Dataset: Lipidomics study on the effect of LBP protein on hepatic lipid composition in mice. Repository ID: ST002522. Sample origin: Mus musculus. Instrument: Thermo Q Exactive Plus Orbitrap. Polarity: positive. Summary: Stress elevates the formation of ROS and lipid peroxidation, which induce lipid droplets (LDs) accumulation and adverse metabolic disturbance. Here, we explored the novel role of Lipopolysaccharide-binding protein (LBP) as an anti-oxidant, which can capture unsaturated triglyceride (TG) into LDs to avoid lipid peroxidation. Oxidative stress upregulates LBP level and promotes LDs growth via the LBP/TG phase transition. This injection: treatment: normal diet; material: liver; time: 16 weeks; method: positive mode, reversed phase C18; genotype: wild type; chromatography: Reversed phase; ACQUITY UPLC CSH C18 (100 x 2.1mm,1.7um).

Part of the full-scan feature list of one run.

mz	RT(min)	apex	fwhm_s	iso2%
294.880	6.15	7.4e4	242	-
658.514	6.15	5.8e4	75	-
366.324	6.17	6.9e4	7	-
312.890	6.17	4.9e4	103	-
860.547	6.20	6.0e4	6	-
875.793	6.24	1.5e5	8	-
464.376	6.24	1.3e5	98	-
848.774	6.24	8.2e4	12	-
872.773	6.24	7.5e4	11	-
898.738	6.24	7.2e4	7	-
854.543	6.24	5.6e4	7	-
758.573	6.24	5.6e4	14	-
880.749	6.24	5.2e4	36	-
851.793	6.24	5.2e4	10	-
394.354	6.24	4.8e4	136	-
902.821	6.26	1.1e5	15	-
416.375	6.26	1.0e5	87	-
904.836	6.26	1.0e5	18	-
895.719	6.26	7.9e4	18	-
760.587	6.26	5.7e4	10	-
879.823	6.26	5.6e4	15	-
437.347	6.26	4.9e4	27	-
955.574	6.29	2.2e5	7	-
934.645	6.29	1.5e5	7	-
939.600	6.29	1.2e5	7	-
683.525	6.29	8.1e4	8	-
684.544	6.29	5.8e4	8	-
661.469	6.31	2.6e5	14	-
656.513	6.31	1.3e5	14	-
677.443	6.31	7.7e4	15	-
698.537	6.31	7.0e4	10	-
697.541	6.31	5.8e4	5	-
678.446	6.31	5.4e4	12	-
772.553	6.33	5.7e4	12	-
596.226	6.35	7.6e4	6	-
836.548	6.38	2.8e5	8	19
841.503	6.38	1.1e5	7	-
337.275	6.38	1.1e5	10	-
385.275	6.38	7.7e4	10	-
876.805	6.42	4.4e5	5	-
874.789	6.42	3.3e5	5	-
354.374	6.42	1.7e5	8	-
687.484	6.42	5.5e4	23	-
606.480	6.51	1.2e5	7	-
783.596	6.54	9.2e4	6	-
362.867	6.54	5.8e4	234	-
498.291	6.54	5.7e4	7	-
340.359	6.56	3.6e5	7	-
410.474	6.60	8.3e4	8	-
328.305	6.67	9.7e4	7	-
856.517	6.67	9.1e4	10	-
441.300	6.70	2.7e5	126	-
547.522	6.70	2.0e5	7	-
587.515	6.70	1.5e5	6	-
433.334	6.70	1.1e5	7	-
457.274	6.70	7.6e4	132	-
403.234	6.70	6.3e4	8	-
354.374	6.74	5.1e4	5	-
876.805	6.76	3.2e5	7	-
874.789	6.76	1.9e5	7	-
903.824	6.76	7.2e4	12	-
900.805	6.76	5.3e4	14	-
905.840	6.76	4.9e4	16	-
576.468	6.81	5.5e4	11	-
792.578	6.83	7.2e4	6	-
788.548	6.83	6.1e4	6	-
874.548	6.85	7.3e4	8	-
774.568	6.88	7.3e4	15	-
778.543	6.90	5.7e4	7	-
876.804	6.92	3.2e5	5	-
874.789	6.92	2.3e5	5	-
902.820	6.92	1.1e5	5	-
366.866	6.95	7.9e4	253	-
306.896	6.95	5.1e4	203	-
270.979	6.99	6.2e4	190	-
832.517	7.01	9.2e4	11	-
850.548	7.01	6.3e4	7	-
573.491	7.01	5.0e4	10	-
855.503	7.01	5.0e4	7	-
776.236	7.06	7.3e5	6	58
828.558	7.06	1.8e5	16	-
803.247	7.06	1.7e5	6	52
818.259	7.06	9.0e4	6	-
900.564	7.08	1.6e5	7	-
261.132	7.08	7.4e4	41	-
905.518	7.08	7.0e4	7	-
623.507	7.08	5.9e4	7	-
239.226	7.08	5.7e4	105	-
368.390	7.10	1.0e5	7	-
272.945	7.10	6.5e4	155	-
597.491	7.10	5.4e4	5	-
879.503	7.10	5.0e4	5	-
874.549	7.13	8.3e4	7	-
216.924	7.13	6.8e4	131	-
778.542	7.15	2.4e5	7	22
818.594	7.15	1.1e5	14	-
829.561	7.15	1.0e5	15	-
226.892	7.15	5.4e4	273	-
614.574	7.15	5.1e4	164	-
288.923	7.17	5.8e5	326	-
